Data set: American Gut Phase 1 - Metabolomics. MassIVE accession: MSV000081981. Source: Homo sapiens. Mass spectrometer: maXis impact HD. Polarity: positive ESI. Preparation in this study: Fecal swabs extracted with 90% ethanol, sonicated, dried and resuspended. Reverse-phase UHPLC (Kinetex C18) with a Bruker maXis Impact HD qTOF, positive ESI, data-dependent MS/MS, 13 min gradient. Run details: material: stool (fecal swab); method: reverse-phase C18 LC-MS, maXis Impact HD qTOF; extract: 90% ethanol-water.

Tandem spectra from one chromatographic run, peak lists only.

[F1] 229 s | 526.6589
133.0870:100 89.0602:94 177.1149:56 221.1391:40 155.0998:38 199.1266:34 210.1183:26 393.2033:17 146.0935:15 243.1496:15 437.2325:15 518.9754:15 188.1051:14 276.1618:14 309.1886:14 87.0450:13 175.0978:13 164.1054:12 265.1615:12 283.1762:12 244.1484:11 142.0955:11

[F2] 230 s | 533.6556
133.0869:100 89.0613:54 199.1229:23 177.1100:23 124.0821:22 102.0723:19 146.0926:12 221.1405:12 265.1712:11 243.1443:10 90.0622:10 79.8934:9 155.0954:9 221.1070:9 144.0715:9 281.1824:8 349.1814:8 80.0573:7 187.0965:7 178.1154:7 260.1640:7 318.2061:7

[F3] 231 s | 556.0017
133.0858:100 89.0593:81 177.1141:71 221.1419:42 199.1267:28 232.1305:24 166.0894:23 243.1485:21 144.0823:18 80.0575:18 102.0671:15 349.1819:15 298.1699:14 124.0816:14 265.1733:14 457.2244:12 131.0723:12 309.1773:12 329.6868:12 353.2401:11 262.1416:11 317.0764:11

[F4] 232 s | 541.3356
133.0875:100 177.1149:48 124.0818:36 89.0605:34 155.0972:24 102.0695:21 221.1393:19 228.1382:17 482.7633:14 107.0716:14 311.8241:14 168.0996:14 80.0562:13 138.9681:13 120.0796:12 419.2380:12 423.1579:12 492.9418:11 520.9662:11 292.8414:11 291.7888:11 367.0627:11

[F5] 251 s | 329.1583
329.1543:100 271.1321:11 173.0945:10 139.0113:9 159.1187:8 163.1127:8 193.0249:8 237.1384:8 309.2147:7 239.0666:7 289.1092:6 289.1993:6 283.1479:6 223.1181:5

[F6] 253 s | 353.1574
353.1609:100 175.1111:11 233.1245:11 293.1279:11 151.1108:9 338.0014:7 115.0778:7 140.1574:6 296.9383:6 335.2330:6 191.1780:6 235.1292:5 295.1602:5 203.0689:5 241.0508:5 157.0445:5 283.2137:5 161.0975:4 274.1678:4 351.1431:4 191.1053:4 333.1071:3

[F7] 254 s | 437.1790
437.1812:100 235.1385:23 175.1131:16 377.1492:16 378.1545:6 155.1045:5 379.1559:4 236.1303:4 188.1022:4 269.0654:4 158.1151:4 364.9861:4 417.8234:4 418.2843:4 296.1667:4 134.1026:4 157.9711:3 222.8854:3 249.1062:3 188.9998:3 317.1480:3 265.1488:3

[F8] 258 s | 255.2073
129.1037:100 255.2054:23 130.1042:10 133.0884:9 83.0863:7 161.0140:7 219.0960:5 137.1009:5 159.9761:5 112.0764:4 202.1066:4 98.9529:4

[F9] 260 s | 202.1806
202.1816:100 174.1868:52 184.1703:16 156.1791:5 185.1755:5 89.0930:5 175.1846:4 174.1236:4 178.1108:4 156.0875:3 165.1338:3 90.0498:3 114.9426:3 158.1530:3 178.9570:3 175.0858:2

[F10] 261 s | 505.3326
505.3387:100 463.0126:14 177.1208:9 147.1160:9 204.0677:9 483.5802:8 81.0721:8 279.8069:8 107.0887:8 239.1191:7 437.1382:7 189.0160:6 214.8693:6 429.2781:6 118.9213:6 296.1553:6 431.3196:6 436.8207:6 385.1913:5 470.8900:5 365.1118:5

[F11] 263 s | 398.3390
151.0970:100 327.1176:93 284.9991:90 131.9791:85 346.9926:83 367.9994:80 277.1470:78 255.0912:75 309.9567:72 170.0509:62 246.1410:60 342.0899:60 396.1712:60 317.1793:57 208.1450:55 337.8083:50 367.0027:48 123.1165:45 291.9418:45 299.8670:45 140.0486:42

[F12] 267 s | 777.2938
777.2923:100 773.3477:13 374.3976:11 385.1041:9 215.0305:8 205.1008:7 319.1741:7 237.1332:7 614.9843:7 697.3853:7 626.6073:7 757.2722:7 769.5104:7 79.0552:6 628.4841:6 296.9832:6 361.0217:6 356.6637:6 391.2304:6 756.3129:5 335.9785:5 352.1946:5

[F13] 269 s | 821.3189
821.3208:100 463.2450:16 737.3814:15 385.0912:12 154.9328:12 230.8995:12 386.0961:12 215.0337:11 817.3832:10 819.3743:10 142.0228:10 543.8549:10 237.0696:9 777.7761:9 747.0673:9 643.8878:9 167.0125:8 714.2064:8 358.0137:7 505.7719:7 753.3018:7 397.0631:7

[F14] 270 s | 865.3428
865.3455:100 556.2888:14 383.2142:13 287.1869:12 386.0907:11 790.4442:11 430.1208:10 364.0481:10 385.0897:10 457.2235:9 756.2801:9 374.8533:9 89.0579:8 237.0706:8 213.1523:8 455.0698:8 463.2450:8 573.0570:8 673.2934:8 142.9409:7 656.3527:7 177.1119:7

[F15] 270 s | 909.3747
909.3715:100 385.0941:11 511.2538:10 386.1034:10 837.3380:10 154.9788:10 223.0215:10 810.3680:10 197.1293:9 269.0416:9 436.0212:9 654.2466:9 845.1562:8 342.1806:8 431.1253:8 499.1567:8 135.0964:8 367.1884:8 423.1646:7 429.1244:7 674.0360:7 773.3387:7

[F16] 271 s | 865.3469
865.3433:100 385.0942:17 455.2240:11 386.0910:11 555.2158:9 121.1035:8 145.1051:8 309.1867:8 618.8112:8 222.9691:8 568.0073:8 334.2022:7 656.1880:7 220.8627:7 456.1264:7 470.2656:7 120.0785:6 171.1119:6 225.1132:6 123.0782:6 193.0542:6 159.1196:6

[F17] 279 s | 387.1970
387.1994:100 341.1941:17 349.2297:17 143.0844:9 304.2172:8 340.9459:8 193.1225:8 332.8801:7 340.2265:7 97.0678:7 289.1540:7 385.2450:7 168.0811:7 264.0605:6 283.1528:6 91.0502:6 271.1533:6 344.0186:6 197.1289:6 301.0200:6 121.0676:6 227.1160:6

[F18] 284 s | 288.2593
288.2557:100 242.2495:17 84.0913:11 167.0911:11 270.2648:10 186.0565:10 118.0467:10 224.8981:9 251.1035:9 154.9980:8 270.2433:8 229.1408:7 239.0817:7 113.0640:7 243.2488:6 209.1441:6 247.1246:6 188.8458:5 102.0539:5 244.0219:5 145.0517:5

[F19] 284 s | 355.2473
355.2481:100 353.2063:19 290.8878:12 233.0077:10 171.0083:10 107.0808:10 293.1366:9 313.2880:8 213.1000:7 245.1538:7 179.0707:7 320.2639:7 230.1358:6 271.0982:6 169.1005:6 196.1442:6 230.0733:6 235.0918:5 321.2489:5

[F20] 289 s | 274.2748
274.2772:100 213.1526:13 106.0862:13 255.1043:13 180.1482:11 110.9803:9 238.1849:8 192.0897:5

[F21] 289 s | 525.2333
525.2335:100 203.1494:17 145.0986:15 465.2090:11 201.1251:10 523.2787:9 342.1215:9 523.2149:8 309.1536:8 466.2123:8 353.0585:8 455.0071:8 135.0821:8 173.1329:8 397.8936:8 523.5162:7 130.0773:7 222.1607:7 94.0639:6 273.2067:6 385.1501:6 204.0329:6

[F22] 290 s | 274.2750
274.2714:100 256.2723:12 123.0469:9 88.0748:8 171.0802:7 272.2400:6 212.2392:6 118.9177:6

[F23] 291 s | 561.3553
561.3618:100 304.1366:14 89.0628:11 339.1223:11 498.2195:10 233.1915:10 559.6135:9 157.9798:9 250.0547:9 327.1368:8 230.2503:8 286.9923:8 302.0832:8 315.2785:8 339.2437:8 553.2869:8 324.9680:7 485.2451:7 510.0021:7 293.1983:7 310.2287:6 370.2078:6

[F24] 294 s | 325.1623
325.1640:100 323.1865:15 266.1769:13 265.1472:12 285.9905:11 219.0863:10 187.1431:10 123.1122:9 177.0872:9 204.1433:9 251.0018:9 98.9831:8 81.0696:8 161.1323:8

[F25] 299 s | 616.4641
616.4665:100 246.9229:74 269.9356:71 245.9307:68 117.0869:66 243.9414:57 290.9281:48 247.9360:47 289.9418:47 287.9443:45 331.9579:45 229.9225:43 599.4420:39 173.1331:37 248.9307:32 186.9663:32 274.9329:32 288.9387:30 244.9279:29 600.4359:28 291.9376:27 204.9696:26

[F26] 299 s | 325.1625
325.1650:100 323.1799:26 123.1178:14 265.1443:13 81.0708:5 263.1632:4 124.1213:3 175.1105:2 149.1420:2 123.0880:2 266.1463:2 164.1477:2 217.9361:2 243.1641:2 304.0500:2 279.9314:2 205.1146:2 323.2278:2 137.0933:2 87.0480:2 135.0828:2 85.0645:1

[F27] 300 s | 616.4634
245.9384:100 289.9467:72 616.4706:69 243.9427:63 599.4429:62 455.9899:62 477.9861:56 329.9597:56 269.9427:48 265.9491:46 117.0919:42 352.9484:41 248.9155:38 413.9729:37 540.0068:35 349.9641:32 614.4047:32 287.9475:32 175.1381:31 309.9545:31 351.9633:31 266.9248:28

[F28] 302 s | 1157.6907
425.2480:100 1157.6891:74 538.3263:73 212.1652:68 945.5091:56 601.3536:54 946.5318:45 752.4596:44 858.5088:44 443.2583:43 1138.7072:42 458.2610:39 1138.6710:39 556.3488:37 669.4133:32 510.3326:29 488.2878:27 801.4752:26 86.0980:25 184.1682:24 1155.4688:24 338.2141:23

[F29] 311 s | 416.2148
119.0857:100 120.0883:18 135.0819:10 416.2167:6 409.1408:6 91.0561:6 239.1635:4 129.0522:4 133.0622:4 391.1332:4 147.0627:4 373.1336:3 111.0455:3 138.0951:3 194.1611:3 414.2752:3 107.0827:3 137.0899:3 388.2181:3 396.1410:3 170.9620:2 339.2222:2

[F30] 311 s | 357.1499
357.1482:100 332.1959:13 314.3045:8 132.0574:7 185.0151:7 247.2416:5 295.0236:5 313.1857:5 315.1857:5 314.1447:5 339.2293:5 149.0952:4
